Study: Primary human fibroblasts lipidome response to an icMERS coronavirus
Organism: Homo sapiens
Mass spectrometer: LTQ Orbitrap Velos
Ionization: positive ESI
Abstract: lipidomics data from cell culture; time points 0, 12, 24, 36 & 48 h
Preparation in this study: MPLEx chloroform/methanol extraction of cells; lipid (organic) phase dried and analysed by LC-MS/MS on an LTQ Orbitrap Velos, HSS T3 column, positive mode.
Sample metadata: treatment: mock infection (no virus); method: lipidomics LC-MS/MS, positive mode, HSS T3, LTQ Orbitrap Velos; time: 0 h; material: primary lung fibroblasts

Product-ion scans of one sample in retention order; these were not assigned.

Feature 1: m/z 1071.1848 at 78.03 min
STRONG, > 25 % at m/z 1034.942; 1053.494; 1054.297.
WEAK, ≤ 25 % at m/z 253.259; 701.778; 763.756; 838.953; 972.316; 977.606; 980.197; 997.027; 1011.290; 1012.904; 1052.031.

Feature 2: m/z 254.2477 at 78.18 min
STRONG, > 25 % at m/z 86.019; 169.087; 194.172; 195.204; 212.067; 236.130; 237.161.
WEAK, ≤ 25 % at m/z 151.189; 156.136; 166.131; 196.185; 197.225; 208.195; 211.155.

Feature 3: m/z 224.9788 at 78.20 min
STRONG, > 25 % at m/z 178.988; 207.179.
WEAK, ≤ 25 % at m/z 123.100; 124.924; 126.064; 150.115; 151.039; 165.056; 167.108; 168.122; 169.151; 183.979; 197.124; 208.113.

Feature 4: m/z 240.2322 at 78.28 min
STRONG, > 25 % at m/z 180.053; 181.013; 181.982; 222.211; 223.223.
WEAK, ≤ 25 % at m/z 72.091; 141.127; 154.126; 155.164; 194.212; 196.095; 198.224; 205.236; 212.204.

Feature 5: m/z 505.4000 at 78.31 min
STRONG, > 25 % at m/z 487.430; 488.332.
WEAK, ≤ 25 % at m/z 177.072; 303.176; 417.270; 427.355; 445.330; 446.382; 447.197; 448.290; 459.470; 463.477; 489.384; 497.199.

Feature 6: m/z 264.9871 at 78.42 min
STRONG, > 25 % at m/z 222.977; 223.978; 224.979; 264.987.
WEAK, ≤ 25 % at m/z 132.138; 133.142; 181.024; 205.973; 207.003; 221.993; 247.972.

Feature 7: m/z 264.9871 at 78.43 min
STRONG, > 25 % at m/z 132.097; 133.091; 247.142.
WEAK, ≤ 25 % at m/z 81.051; 109.005; 134.120; 177.010; 181.112; 191.030; 205.155; 206.990; 223.053; 246.228; 248.148.

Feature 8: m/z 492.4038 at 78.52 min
STRONG, > 25 % at m/z 447.362; 474.522.
WEAK, ≤ 25 % at m/z 177.104; 305.286; 362.245; 405.123; 431.442; 433.396; 434.328; 435.181; 442.716; 450.315; 475.450; 484.093.

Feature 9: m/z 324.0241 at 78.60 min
STRONG, > 25 % at m/z 264.099; 265.165; 306.221; 307.250.
WEAK, ≤ 25 % at m/z 179.004; 181.081; 266.008; 268.219; 281.253; 282.210; 283.134; 287.268; 289.297; 296.111.

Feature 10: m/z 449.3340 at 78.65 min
STRONG, > 25 % at m/z 141.173; 142.090; 290.261; 291.264; 308.199; 309.322; 389.149; 391.247; 431.484.
WEAK, ≤ 25 % at m/z 99.136; 143.054; 389.927; 408.443; 440.956.

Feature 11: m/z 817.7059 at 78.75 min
STRONG, > 25 % at m/z 184.025.
WEAK, ≤ 25 % at m/z 184.990; 186.059; 634.090; 666.100; 686.766; 694.922; 743.705; 757.815; 758.784; 759.896; 799.857; 800.908; 801.610.

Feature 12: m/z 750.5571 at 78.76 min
STRONG, > 25 % at m/z 184.073; 185.077.
WEAK, ≤ 25 % at m/z 98.985; 113.089; 186.077; 213.001; 224.269; 269.106; 293.006; 341.347; 459.477; 626.576.

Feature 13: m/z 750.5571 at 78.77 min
STRONG, > 25 % at m/z 184.006; 361.369; 364.389; 390.400; 626.773; 732.754.
WEAK, ≤ 25 % at m/z 371.355; 381.294; 387.323; 579.687; 604.605; 665.443; 690.713; 741.381.

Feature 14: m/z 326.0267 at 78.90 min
STRONG, > 25 % at m/z 266.042; 267.017.
WEAK, ≤ 25 % at m/z 153.099; 238.100; 238.961; 265.266; 268.214; 283.203; 284.341; 289.326; 291.290; 307.343; 308.329; 309.253.

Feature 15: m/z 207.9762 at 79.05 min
STRONG, > 25 % at m/z 208.170; 208.206.
WEAK, ≤ 25 % at m/z 206.975; 207.105; 207.148; 207.164; 207.182; 207.198; 207.976; 208.074; 208.097; 208.135; 208.237; 208.246.

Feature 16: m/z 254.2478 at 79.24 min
STRONG, > 25 % at m/z 100.116; 168.132; 194.231; 236.096; 237.238.
WEAK, ≤ 25 % at m/z 152.140; 164.019; 169.183; 180.210; 195.197; 196.163; 208.141; 212.087; 222.226.

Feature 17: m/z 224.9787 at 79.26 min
STRONG, > 25 % at m/z 178.969; 207.191.
WEAK, ≤ 25 % at m/z 122.925; 125.155; 151.092; 165.043; 167.160; 179.974; 182.103; 183.206; 183.985; 189.129; 196.979; 206.176.

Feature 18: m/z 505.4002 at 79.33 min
STRONG, > 25 % at m/z 447.310; 487.487.
WEAK, ≤ 25 % at m/z 279.060; 393.193; 431.335; 445.258; 446.212; 461.267; 463.013; 469.369; 475.237; 486.815; 488.586; 496.906.

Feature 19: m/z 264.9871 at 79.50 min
STRONG, > 25 % at m/z 222.977; 223.978; 224.979; 264.987.
WEAK, ≤ 25 % at m/z 139.997; 181.024; 206.974; 207.003; 221.993; 247.972.

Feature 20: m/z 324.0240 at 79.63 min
STRONG, > 25 % at m/z 264.003; 264.987.
WEAK, ≤ 25 % at m/z 222.977; 282.014.

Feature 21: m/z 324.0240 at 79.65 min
STRONG, > 25 % at m/z 264.019; 265.045; 266.091; 305.294; 306.223.
WEAK, ≤ 25 % at m/z 150.091; 151.119; 179.051; 180.072; 268.271; 279.331; 282.189; 307.237; 316.284.

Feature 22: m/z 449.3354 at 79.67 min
STRONG, > 25 % at m/z 141.087; 142.026; 289.041; 290.200; 291.227; 308.386; 391.149; 431.396; 432.388.
WEAK, ≤ 25 % at m/z 85.108; 99.109; 143.083; 361.372; 389.201.

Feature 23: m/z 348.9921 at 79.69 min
STRONG, > 25 % at m/z 93.934; 95.037; 97.102; 123.022; 127.994; 165.923; 207.968; 212.203; 288.983; 306.703.

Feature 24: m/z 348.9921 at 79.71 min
STRONG, > 25 % at m/z 291.152; 331.214.
WEAK, ≤ 25 % at m/z 179.065; 195.180; 237.300; 249.310; 261.284; 262.221; 266.927; 286.212; 287.339; 288.296; 290.087; 313.178.

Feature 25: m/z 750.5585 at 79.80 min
STRONG, > 25 % at m/z 184.074.
WEAK, ≤ 25 % at m/z 99.899; 185.078; 186.077; 200.160; 206.950; 222.835; 267.179; 316.937; 477.803; 528.488; 556.188; 626.343; 626.580.

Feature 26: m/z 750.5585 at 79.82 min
STRONG, > 25 % at m/z 184.083; 364.309; 390.369; 626.735; 691.247; 692.700; 732.905.
WEAK, ≤ 25 % at m/z 387.442; 507.707; 609.860; 665.438; 676.532; 693.500; 733.732.

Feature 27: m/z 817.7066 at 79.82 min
STRONG, > 25 % at m/z 184.073.
WEAK, ≤ 25 % at m/z 98.984; 125.000; 185.077; 186.078.

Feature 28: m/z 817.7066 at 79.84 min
STRONG, > 25 % at m/z 184.011; 799.879.
WEAK, ≤ 25 % at m/z 185.019; 186.129; 398.931; 676.829; 694.895; 701.676; 702.331; 743.787; 757.747; 758.901; 782.151; 800.800.

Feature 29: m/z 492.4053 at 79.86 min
STRONG, > 25 % at m/z 447.382; 474.417; 475.452.
WEAK, ≤ 25 % at m/z 270.300; 407.091; 429.336; 432.361; 433.486; 434.312; 435.261; 446.181; 457.397; 469.877; 483.804.

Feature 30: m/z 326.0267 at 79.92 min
STRONG, > 25 % at m/z 224.979; 266.006; 266.989.
WEAK, ≤ 25 % at m/z 222.994; 223.978; 248.973; 265.005; 284.016; 284.999.

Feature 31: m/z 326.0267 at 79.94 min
STRONG, > 25 % at m/z 265.957; 267.017; 308.341.
WEAK, ≤ 25 % at m/z 125.082; 181.157; 249.167; 250.925; 253.134; 265.068; 268.030; 280.137; 281.054; 307.179; 309.309.

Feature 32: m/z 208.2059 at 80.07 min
STRONG, > 25 % at m/z 208.170; 208.206.
WEAK, ≤ 25 % at m/z 207.181; 207.197; 207.976; 208.097; 208.136; 208.227; 208.237; 208.246; 208.255.

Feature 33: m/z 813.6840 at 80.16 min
STRONG, > 25 % at m/z 184.014; 796.027.
WEAK, ≤ 25 % at m/z 185.055; 630.797; 728.629; 736.614; 751.868; 754.050; 754.729; 755.664; 756.456; 769.788; 771.582; 795.302.

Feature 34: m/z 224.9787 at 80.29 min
STRONG, > 25 % at m/z 178.998; 207.258.
WEAK, ≤ 25 % at m/z 125.070; 151.045; 153.083; 161.095; 165.024; 168.151; 181.992; 183.089; 183.935; 189.133; 197.108; 208.226.

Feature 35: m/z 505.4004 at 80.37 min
STRONG, > 25 % at m/z 445.426; 446.938; 487.431; 488.390.
WEAK, ≤ 25 % at m/z 357.160; 403.391; 417.380; 431.430; 447.882; 448.520; 463.295; 469.436; 482.733; 497.353.

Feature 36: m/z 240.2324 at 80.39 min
STRONG, > 25 % at m/z 86.090; 100.140; 180.184; 181.053; 182.023; 222.127; 240.232.
WEAK, ≤ 25 % at m/z 154.156; 155.132; 179.025; 194.218; 208.224; 212.250; 223.245.

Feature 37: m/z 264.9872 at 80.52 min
STRONG, > 25 % at m/z 222.977; 223.978; 224.979; 264.987.
WEAK, ≤ 25 % at m/z 132.138; 133.142; 181.025; 205.972; 207.003; 221.993; 247.972.

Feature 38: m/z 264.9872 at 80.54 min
STRONG, > 25 % at m/z 132.124; 247.255.
WEAK, ≤ 25 % at m/z 149.195; 163.124; 177.190; 181.113; 205.046; 206.166; 207.155; 222.023; 223.186; 223.972; 237.249; 248.262.

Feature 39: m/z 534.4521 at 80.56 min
STRONG, > 25 % at m/z 474.371; 475.278; 476.351; 516.488; 517.517.
WEAK, ≤ 25 % at m/z 123.034; 349.185; 439.459; 450.253; 461.362; 472.774; 477.437; 498.586; 525.514.

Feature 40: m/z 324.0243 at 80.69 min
STRONG, > 25 % at m/z 264.010; 265.003; 306.283.
WEAK, ≤ 25 % at m/z 179.090; 180.076; 223.222; 227.287; 263.232; 266.057; 267.160; 282.095; 292.277; 296.328; 307.306.

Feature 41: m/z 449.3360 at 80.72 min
STRONG, > 25 % at m/z 141.062; 142.120; 290.203; 291.112; 389.220; 391.197; 431.493.
WEAK, ≤ 25 % at m/z 85.074; 99.116; 289.195; 308.348; 309.231; 413.460; 432.525.

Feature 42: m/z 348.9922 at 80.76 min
STRONG, > 25 % at m/z 290.951; 331.249; 332.245.
WEAK, ≤ 25 % at m/z 123.034; 133.025; 177.131; 183.110; 195.143; 243.237; 249.301; 267.063; 289.123; 307.177; 313.351.

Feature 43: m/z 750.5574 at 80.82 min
STRONG, > 25 % at m/z 184.073; 185.076.
WEAK, ≤ 25 % at m/z 169.158; 185.205; 186.077; 205.967; 221.086; 275.329; 303.079; 309.273; 337.952; 354.429; 626.585; 735.222.

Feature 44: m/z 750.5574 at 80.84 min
STRONG, > 25 % at m/z 184.105; 185.084; 364.385; 387.388; 390.266; 626.791; 652.715; 692.924; 707.531; 708.245; 732.008; 732.645; 733.594.
WEAK, ≤ 25 % at m/z 635.008.

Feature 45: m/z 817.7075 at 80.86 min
STRONG, > 25 % at m/z 184.004.
WEAK, ≤ 25 % at m/z 185.053; 186.004; 381.295; 701.868; 703.466; 712.383; 758.121; 775.980; 799.929; 800.955.

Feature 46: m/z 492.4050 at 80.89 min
STRONG, > 25 % at m/z 447.462; 474.377; 475.547.
WEAK, ≤ 25 % at m/z 270.284; 405.147; 406.926; 430.830; 432.316; 433.381; 434.389; 448.337; 449.729; 462.353; 483.888.

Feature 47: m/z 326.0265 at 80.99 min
STRONG, > 25 % at m/z 266.005; 266.982.
WEAK, ≤ 25 % at m/z 237.267; 239.302; 240.266; 265.145; 268.097; 269.281; 282.229; 283.219; 284.306; 307.313; 308.311; 309.289.

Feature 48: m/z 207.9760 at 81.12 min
STRONG, > 25 % at m/z 207.976; 208.170; 208.206.
WEAK, ≤ 25 % at m/z 206.975; 207.104; 207.148; 207.183; 207.198; 208.074; 208.098; 208.135; 208.237; 208.246; 208.265.

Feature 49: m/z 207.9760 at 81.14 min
STRONG, > 25 % at m/z 137.095; 166.153; 166.909; 180.148; 190.107; 191.095; 192.164.
WEAK, ≤ 25 % at m/z 81.084; 110.145; 121.123; 145.093; 151.142; 152.049; 192.923.

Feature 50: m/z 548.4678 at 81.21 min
STRONG, > 25 % at m/z 475.553; 489.420; 530.472; 531.574; 540.156.
WEAK, ≤ 25 % at m/z 305.321; 418.405; 471.415; 488.654; 490.352; 491.206; 507.193; 513.432; 518.924.

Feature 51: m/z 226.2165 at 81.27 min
STRONG, > 25 % at m/z 72.023; 86.036; 100.135; 166.069; 180.067; 208.075.
WEAK, ≤ 25 % at m/z 138.134; 141.086; 155.092; 167.115; 169.099; 181.031; 185.021; 209.202.

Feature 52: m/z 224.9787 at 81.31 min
STRONG, > 25 % at m/z 179.002; 207.199.
WEAK, ≤ 25 % at m/z 123.157; 127.033; 137.113; 161.085; 165.061; 168.126; 183.184; 183.983; 193.120; 197.102; 206.106; 208.100.

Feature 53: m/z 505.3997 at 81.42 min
STRONG, > 25 % at m/z 447.350; 487.468; 488.397; 497.081.
WEAK, ≤ 25 % at m/z 257.150; 389.271; 399.194; 417.225; 421.419; 431.393; 445.354; 446.304; 463.184; 469.411.

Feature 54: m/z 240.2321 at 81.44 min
STRONG, > 25 % at m/z 86.054; 100.063; 180.045; 181.003; 181.928; 222.243; 223.227.
WEAK, ≤ 25 % at m/z 155.113; 169.189; 182.972; 198.030; 198.997; 199.883; 207.219.

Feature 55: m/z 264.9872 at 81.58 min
STRONG, > 25 % at m/z 222.977; 223.978; 224.979; 264.987.
WEAK, ≤ 25 % at m/z 132.138; 133.142; 181.024; 205.973; 207.003; 207.976; 221.993; 241.986; 247.972.

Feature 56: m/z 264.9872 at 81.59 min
STRONG, > 25 % at m/z 132.048; 133.121; 181.121; 205.043; 247.191.
WEAK, ≤ 25 % at m/z 134.107; 149.042; 151.039; 204.200; 206.095; 206.993; 209.213; 219.280; 246.260.

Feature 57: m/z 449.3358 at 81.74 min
STRONG, > 25 % at m/z 141.012; 142.099; 290.137; 291.207; 308.280; 309.298; 389.330; 391.236; 431.320.
WEAK, ≤ 25 % at m/z 99.130; 307.347; 413.451; 432.207; 440.382.

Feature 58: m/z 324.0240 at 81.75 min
STRONG, > 25 % at m/z 264.003; 264.987.
WEAK, ≤ 25 % at m/z 222.977; 282.998.

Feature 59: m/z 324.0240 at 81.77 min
STRONG, > 25 % at m/z 264.056; 264.953; 306.226.
WEAK, ≤ 25 % at m/z 168.860; 180.052; 223.103; 225.187; 240.195; 263.306; 266.099; 282.160; 296.198; 305.314; 307.243.

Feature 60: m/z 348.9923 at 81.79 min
STRONG, > 25 % at m/z 196.786; 288.983.

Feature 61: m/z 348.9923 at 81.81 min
STRONG, > 25 % at m/z 289.184; 331.372.
WEAK, ≤ 25 % at m/z 95.079; 109.045; 154.025; 179.081; 195.126; 255.756; 291.255; 304.331; 305.298; 313.336; 330.404; 332.085.

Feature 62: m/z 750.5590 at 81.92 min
STRONG, > 25 % at m/z 184.066; 390.415; 626.669; 690.596; 732.639.
WEAK, ≤ 25 % at m/z 185.029; 364.353; 387.415; 392.407; 609.649; 707.817; 714.722; 715.567; 733.665.

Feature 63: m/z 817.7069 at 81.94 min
STRONG, > 25 % at m/z 183.993; 799.826.
WEAK, ≤ 25 % at m/z 185.070; 186.149; 559.531; 686.755; 715.704; 740.893; 757.927; 759.053; 773.676; 782.761; 800.711; 801.389.

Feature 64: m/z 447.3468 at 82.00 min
STRONG, > 25 % at m/z 141.050; 289.123; 307.178.
WEAK, ≤ 25 % at m/z 83.081; 85.051; 99.064; 148.945; 167.017; 287.935; 429.508; 431.154.

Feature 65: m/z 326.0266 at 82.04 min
STRONG, > 25 % at m/z 265.983; 267.027.
WEAK, ≤ 25 % at m/z 180.127; 181.030; 241.022; 265.122; 268.143; 281.212; 284.080; 289.199; 290.189; 307.282; 308.200; 309.237.

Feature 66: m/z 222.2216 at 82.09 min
STRONG, > 25 % at m/z 222.222.
WEAK, ≤ 25 % at m/z 106.904; 119.919; 120.011; 138.022; 161.928; 162.058; 162.925; 164.958; 180.068; 180.175; 204.138; 205.974.

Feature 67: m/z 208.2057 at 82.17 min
STRONG, > 25 % at m/z 208.206.
WEAK, ≤ 25 % at m/z 166.159.

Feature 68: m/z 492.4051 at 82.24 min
STRONG, > 25 % at m/z 447.361; 474.470; 475.459.
WEAK, ≤ 25 % at m/z 270.282; 325.312; 331.095; 407.195; 432.410; 433.530; 434.387; 436.505; 449.501; 451.273; 456.383.

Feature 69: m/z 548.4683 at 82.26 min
STRONG, > 25 % at m/z 475.487; 488.331; 489.223; 490.386; 530.540; 531.525; 539.926.
WEAK, ≤ 25 % at m/z 305.188; 306.183; 442.173; 503.347; 505.358; 513.337; 540.546.

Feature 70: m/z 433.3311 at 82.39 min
STRONG, > 25 % at m/z 85.054; 127.066; 141.071; 148.974; 275.115; 289.123; 293.197; 307.240; 320.888; 322.926; 373.130; 375.084; 415.372; 416.333.

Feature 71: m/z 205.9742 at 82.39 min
STRONG, > 25 % at m/z 205.974.
WEAK, ≤ 25 % at m/z 135.118.

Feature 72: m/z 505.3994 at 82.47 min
STRONG, > 25 % at m/z 487.500.
WEAK, ≤ 25 % at m/z 191.124; 220.051; 371.391; 417.276; 418.257; 420.172; 445.389; 446.435; 447.418; 448.110; 469.660; 488.595; 497.093.

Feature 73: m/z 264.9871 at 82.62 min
STRONG, > 25 % at m/z 222.977; 223.978; 224.979; 264.987.
WEAK, ≤ 25 % at m/z 132.138; 205.973; 207.003; 207.976; 221.993; 247.972.

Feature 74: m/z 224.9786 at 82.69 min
STRONG, > 25 % at m/z 179.102; 207.112.
WEAK, ≤ 25 % at m/z 109.027; 151.088; 154.034; 163.196; 165.049; 181.150; 182.189; 183.158; 184.012; 197.067; 206.154; 208.140.

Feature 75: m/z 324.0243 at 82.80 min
STRONG, > 25 % at m/z 264.003; 264.987.
WEAK, ≤ 25 % at m/z 222.977.

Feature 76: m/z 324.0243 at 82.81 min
STRONG, > 25 % at m/z 264.131; 265.043; 305.296; 306.250.
WEAK, ≤ 25 % at m/z 165.180; 179.112; 180.173; 236.264; 246.107; 266.019; 278.239; 281.014; 282.123; 307.310.

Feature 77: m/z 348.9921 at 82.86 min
STRONG, > 25 % at m/z 195.070; 289.223; 331.289.
WEAK, ≤ 25 % at m/z 288.206; 291.272; 303.237; 305.322; 306.173; 307.270; 310.967; 313.331; 322.352; 330.407; 332.120.

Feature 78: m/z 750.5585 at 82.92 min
STRONG, > 25 % at m/z 184.073.
WEAK, ≤ 25 % at m/z 103.130; 114.024; 185.076; 186.077; 192.960; 243.792; 295.884; 310.280; 402.352; 530.059; 626.591.

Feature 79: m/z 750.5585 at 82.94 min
STRONG, > 25 % at m/z 184.033; 364.258; 390.328; 626.796; 732.603; 733.580.
WEAK, ≤ 25 % at m/z 469.360; 479.687; 627.611; 665.222; 666.176; 690.635; 691.760; 706.821.

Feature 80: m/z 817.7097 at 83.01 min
STRONG, > 25 % at m/z 184.032; 799.903.
WEAK, ≤ 25 % at m/z 185.145; 186.070; 508.985; 533.363; 677.914; 686.789; 687.850; 728.064; 732.546; 733.148; 758.825; 800.758.

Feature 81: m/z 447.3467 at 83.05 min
STRONG, > 25 % at m/z 140.996; 289.106; 307.160.
WEAK, ≤ 25 % at m/z 83.037; 85.016; 99.043; 148.870; 166.917; 286.803; 288.271; 389.164; 429.458; 431.065.

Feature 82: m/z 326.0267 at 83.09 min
STRONG, > 25 % at m/z 266.073; 267.117.
WEAK, ≤ 25 % at m/z 138.098; 238.292; 251.188; 265.293; 268.153; 280.234; 284.131; 286.080; 291.250; 298.350; 308.323; 309.312.

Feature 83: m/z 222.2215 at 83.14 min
STRONG, > 25 % at m/z 222.222.
WEAK, ≤ 25 % at m/z 106.905; 119.919; 120.011; 138.022; 161.929; 162.058; 162.925; 164.958; 180.069; 180.102; 204.138; 205.976; 220.209.

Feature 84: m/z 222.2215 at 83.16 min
STRONG, > 25 % at m/z 162.058; 163.038; 164.123; 180.101; 181.067; 182.068; 204.203; 205.165; 207.076.
WEAK, ≤ 25 % at m/z 138.008; 139.013; 151.162; 166.128; 209.180.

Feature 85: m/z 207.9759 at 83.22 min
STRONG, > 25 % at m/z 208.170; 208.206.
WEAK, ≤ 25 % at m/z 206.975; 207.147; 207.165; 207.182; 207.198; 207.976; 208.073; 208.096; 208.136; 208.238; 208.244; 208.255.

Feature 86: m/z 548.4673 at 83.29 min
STRONG, > 25 % at m/z 475.349; 489.330; 490.183; 530.718; 531.491; 540.117.
WEAK, ≤ 25 % at m/z 305.180; 418.227; 442.520; 485.413; 487.675; 488.480; 512.445; 513.383.

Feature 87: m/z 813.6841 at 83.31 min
STRONG, > 25 % at m/z 183.946; 795.767.
WEAK, ≤ 25 % at m/z 185.098; 557.578; 630.662; 689.798; 726.567; 729.152; 753.113; 753.859; 754.714; 755.799; 783.512; 796.810.

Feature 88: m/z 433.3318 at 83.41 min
STRONG, > 25 % at m/z 127.076; 141.004; 275.122; 289.162; 307.236; 321.019; 322.959; 375.332; 415.374; 416.298.
WEAK, ≤ 25 % at m/z 99.074; 293.229; 322.064; 373.201.

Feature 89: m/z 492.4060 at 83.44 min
STRONG, > 25 % at m/z 432.389; 447.427; 474.536; 475.471.
WEAK, ≤ 25 % at m/z 309.947; 407.328; 418.423; 427.982; 433.476; 434.339; 446.686; 448.433; 450.361; 484.243.

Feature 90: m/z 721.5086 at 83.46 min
STRONG, > 25 % at m/z 184.049; 661.574; 702.949; 703.752; 704.646.
WEAK, ≤ 25 % at m/z 177.229; 595.712; 632.229; 633.768; 637.771; 649.949; 660.826; 687.798; 713.290.

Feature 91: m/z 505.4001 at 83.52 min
STRONG, > 25 % at m/z 445.488; 447.462; 487.571; 488.534; 496.885.
WEAK, ≤ 25 % at m/z 265.174; 355.179; 359.253; 371.121; 420.891; 446.665; 459.529; 461.492; 486.578.
